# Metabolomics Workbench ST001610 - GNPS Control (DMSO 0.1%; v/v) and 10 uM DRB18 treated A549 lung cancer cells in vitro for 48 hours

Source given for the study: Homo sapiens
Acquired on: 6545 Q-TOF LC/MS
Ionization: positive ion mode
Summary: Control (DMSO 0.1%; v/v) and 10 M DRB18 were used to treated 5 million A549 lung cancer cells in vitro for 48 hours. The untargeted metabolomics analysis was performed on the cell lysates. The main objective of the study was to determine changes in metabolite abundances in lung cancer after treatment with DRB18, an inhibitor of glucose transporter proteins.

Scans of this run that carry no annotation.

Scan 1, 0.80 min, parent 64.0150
53.0189 ... 164
56.9624 ... 22
62.0188 ... 24
64.0155 ... 1000

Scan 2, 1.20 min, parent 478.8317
104.1092 ... 77
122.9246 ... 350
124.9248 ... 74
165.9655 ... 59
169.9828 ... 159
170.9889 ... 55
174.9365 ... 53
185.9587 ... 1000
185.9960 ... 64
187.9619 ... 115
201.9335 ... 68
209.0081 ... 55
231.9364 ... 65
235.0576 ... 81
271.9372 ... 77
316.9821 ... 77
332.9576 ... 169
332.9855 ... 150
333.9490 ... 65
334.9671 ... 61
344.9433 ... 53
370.9390 ... 102

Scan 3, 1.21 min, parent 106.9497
55.5173 ... 36
65.3441 ... 52
106.9502 ... 1000

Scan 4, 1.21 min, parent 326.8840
106.9495 ... 65
122.9233 ... 135
148.0054 ... 187
164.0328 ... 141
168.9629 ... 118
171.9768 ... 121
172.9399 ... 189
180.0034 ... 84
184.9404 ... 125
185.9596 ... 1000
185.9878 ... 87
187.9640 ... 76
188.9612 ... 81
192.0410 ... 127
200.9120 ... 115
201.9310 ... 648
203.9293 ... 139
206.0454 ... 185
230.0326 ... 71
239.9046 ... 65
255.8890 ... 90
260.0237 ... 94

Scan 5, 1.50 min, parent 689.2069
111.0412 ... 25
121.0538 ... 13
137.0610 ... 20
185.9843 ... 20
186.0768 ... 18
187.0405 ... 22
204.0822 ... 54
259.0231 ... 15
274.0854 ... 13
290.0858 ... 22
320.9549 ... 20
336.0568 ... 14
342.1149 ... 24
347.0906 ... 38
349.0667 ... 14
423.0797 ... 21
480.9315 ... 24
509.1393 ... 19
509.1612 ... 18
527.1685 ... 15
591.9036 ... 16
689.2111 ... 1000

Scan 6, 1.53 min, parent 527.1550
112.0790 ... 73
120.0674 ... 80
121.0460 ... 72
138.0519 ... 170
141.0536 ... 52
185.0399 ... 84
204.0779 ... 131
206.0531 ... 124
214.1183 ... 70
268.0371 ... 176
273.0680 ... 122
280.9419 ... 66
291.0183 ... 63
330.9283 ... 65
332.0965 ... 106
334.9399 ... 107
347.0917 ... 171
357.0608 ... 71
365.1065 ... 292
379.9229 ... 67
397.0552 ... 80
527.1513 ... 1000

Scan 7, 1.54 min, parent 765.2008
85.0278 ... 346
91.0367 ... 106
98.9820 ... 170
102.1257 ... 77
127.0385 ... 165
145.0492 ... 1000
163.0617 ... 710
164.0639 ... 67
204.0875 ... 66
216.0145 ... 65
225.0105 ... 192
261.0335 ... 134
271.0788 ... 84
289.0390 ... 75
289.0854 ... 108
325.1103 ... 750
326.1146 ... 276
338.9882 ... 57
366.1352 ... 81
423.0456 ... 59
434.1146 ... 64
550.2170 ... 57

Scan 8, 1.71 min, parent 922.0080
74.0575 ... 29
292.1064 ... 51
292.1283 ... 13
324.0494 ... 109
371.9614 ... 35
471.1241 ... 82
484.1150 ... 87
485.1172 ... 24
600.0062 ... 29
613.7571 ... 21
634.0978 ... 36
635.1342 ... 263
677.9604 ... 33
724.1996 ... 32
782.3024 ... 28
789.9816 ... 14
922.0073 ... 1000

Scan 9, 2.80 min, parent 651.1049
293.9664 ... 7
344.0587 ... 7
386.0377 ... 10
433.9653 ... 5
522.0665 ... 13
585.5533 ... 11
613.1594 ... 32
635.1008 ... 12
651.1069 ... 1000

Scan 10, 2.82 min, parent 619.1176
136.0614 ... 1000
177.0309 ... 232
211.0206 ... 96
214.9993 ... 94
275.0300 ... 92
276.0174 ... 119
307.9896 ... 131
333.0150 ... 97
348.0711 ... 522
349.0720 ... 167
394.0359 ... 354
396.0199 ... 90
418.0335 ... 118
436.0400 ... 229
454.0551 ... 283
455.0753 ... 118
472.0682 ... 638
473.0661 ... 90
526.0797 ... 485
527.0757 ... 139
601.1046 ... 684
602.1138 ... 108

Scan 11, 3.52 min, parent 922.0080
204.0828 ... 45
205.0864 ... 118
560.0908 ... 76
581.2296 ... 185
793.0000 ... 16
922.0009 ... 1000

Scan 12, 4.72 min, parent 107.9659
50.9883 ... 24
66.0180 ... 39
79.9386 ... 10
81.0675 ... 7
92.0499 ... 29
107.9664 ... 1000

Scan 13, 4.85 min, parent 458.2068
70.0620 ... 85
72.0779 ... 82
86.0974 ... 77
102.1324 ... 67
121.0502 ... 648
122.0532 ... 107
170.0789 ... 75
226.0633 ... 54
237.1234 ... 60
244.0741 ... 73
255.1321 ... 224
257.1447 ... 62
269.0907 ... 82
301.0169 ... 61
312.0333 ... 77
345.1288 ... 68
346.0348 ... 203
347.1347 ... 55
368.9333 ... 90
442.0896 ... 63
449.1079 ... 57
458.2085 ... 1000

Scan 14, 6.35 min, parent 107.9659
79.0525 ... 31
81.0714 ... 76
81.9396 ... 13
83.0829 ... 32
107.9667 ... 1000

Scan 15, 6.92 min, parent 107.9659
67.0178 ... 14
68.9818 ... 26
77.0197 ... 9
80.0569 ... 13
81.0705 ... 20
82.0656 ... 27
83.0858 ... 21
97.9575 ... 19
107.9667 ... 1000

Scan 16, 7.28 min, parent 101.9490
61.0053 ... 27
61.0373 ... 24
64.0149 ... 106
72.9865 ... 39
74.9295 ... 21
75.0017 ... 55
76.0447 ... 38
77.0378 ... 317
84.9786 ... 43
93.0105 ... 34
101.9497 ... 1000

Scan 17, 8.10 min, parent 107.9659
68.9782 ... 14
79.0554 ... 9
81.0697 ... 14
81.9362 ... 12
107.9672 ... 1000

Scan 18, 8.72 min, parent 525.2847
74.0961 ... 16
90.9792 ... 10
102.0873 ... 20
107.9660 ... 139
116.0657 ... 16
121.0468 ... 12
122.0306 ... 11
123.1130 ... 11
127.0809 ... 9
140.0678 ... 14
167.0336 ... 11
181.0427 ... 11
191.0544 ... 10
192.9471 ... 14
244.1484 ... 15
267.1206 ... 9
294.1480 ... 24
296.1227 ... 9
357.1461 ... 10
443.2306 ... 12
463.9035 ... 10
525.2858 ... 1000

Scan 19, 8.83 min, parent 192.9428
80.0536 ... 33
107.9663 ... 1000
131.0772 ... 23
175.0184 ... 21
177.0867 ... 21
192.9436 ... 377

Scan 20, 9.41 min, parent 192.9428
83.0116 ... 22
99.0440 ... 22
107.9666 ... 1000
109.9735 ... 34
135.1158 ... 25
157.0852 ... 66
167.1096 ... 23
192.9437 ... 469

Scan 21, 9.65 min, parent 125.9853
83.0827 ... 45
84.9593 ... 1000
96.9587 ... 29
98.9616 ... 81
99.0825 ... 66
99.9349 ... 27
99.9698 ... 58
107.0283 ... 30
109.0621 ... 29
109.1008 ... 39
110.0046 ... 43
110.1046 ... 24
111.0794 ... 70
111.1208 ... 38
113.9230 ... 25
125.9854 ... 564

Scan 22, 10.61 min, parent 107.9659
65.9860 ... 13
66.0198 ... 11
77.0164 ... 25
79.0521 ... 8
83.0825 ... 20
107.9666 ... 1000

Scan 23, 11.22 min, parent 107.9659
67.0206 ... 7
68.9952 ... 24
78.0419 ... 5
81.0678 ... 30
83.0873 ... 22
107.9665 ... 1000

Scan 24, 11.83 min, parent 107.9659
55.0546 ... 7
67.0190 ... 26
68.9810 ... 20
81.0674 ... 16
93.0441 ... 8
107.9666 ... 1000

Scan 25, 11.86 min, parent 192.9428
107.9665 ... 1000
154.9476 ... 22
192.9432 ... 464

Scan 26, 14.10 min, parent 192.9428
59.0496 ... 27
107.9668 ... 1000
108.9659 ... 21
125.1319 ... 20
135.0784 ... 30
135.1147 ... 27
153.0902 ... 32
157.0863 ... 23
177.1232 ... 24
192.9441 ... 330

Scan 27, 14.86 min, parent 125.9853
55.0546 ... 122
55.9324 ... 37
56.9634 ... 31
57.0335 ... 35
58.9425 ... 51
59.0087 ... 43
69.0684 ... 77
70.0647 ... 47
81.0427 ... 40
81.0712 ... 102
83.0479 ... 72
83.0545 ... 40
83.0855 ... 49
84.0823 ... 40
84.9591 ... 1000
88.9489 ... 31
89.0206 ... 31
96.9611 ... 47
97.0618 ... 47
98.9608 ... 36
109.0624 ... 29
111.0770 ... 46

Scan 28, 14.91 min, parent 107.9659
57.0687 ... 6
67.0383 ... 26
69.0700 ... 28
79.0520 ... 13
107.9665 ... 1000

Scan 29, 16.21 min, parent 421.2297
55.0550 ... 442
60.0825 ... 584
73.0651 ... 714
74.0955 ... 443
90.9763 ... 449
95.0833 ... 785
99.0405 ... 829
102.1273 ... 707
107.9668 ... 529
113.0592 ... 906
121.1002 ... 652
123.0410 ... 730
137.0536 ... 423
139.1089 ... 607
153.0542 ... 383
179.0654 ... 504
209.0770 ... 708
235.1277 ... 419
303.2319 ... 899
321.1453 ... 486
339.1252 ... 387
421.2348 ... 1000

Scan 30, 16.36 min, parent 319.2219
55.0535 ... 471
57.0345 ... 725
71.0847 ... 690
80.0196 ... 476
83.0857 ... 387
85.0619 ... 386
85.0995 ... 369
98.9837 ... 560
99.0436 ... 515
107.0854 ... 419
123.0795 ... 417
141.0614 ... 531
143.0707 ... 388
153.0886 ... 370
163.1472 ... 406
164.0775 ... 560
165.0508 ... 504
171.0135 ... 358
196.0689 ... 378
201.1632 ... 584
301.2162 ... 386
319.2254 ... 1000
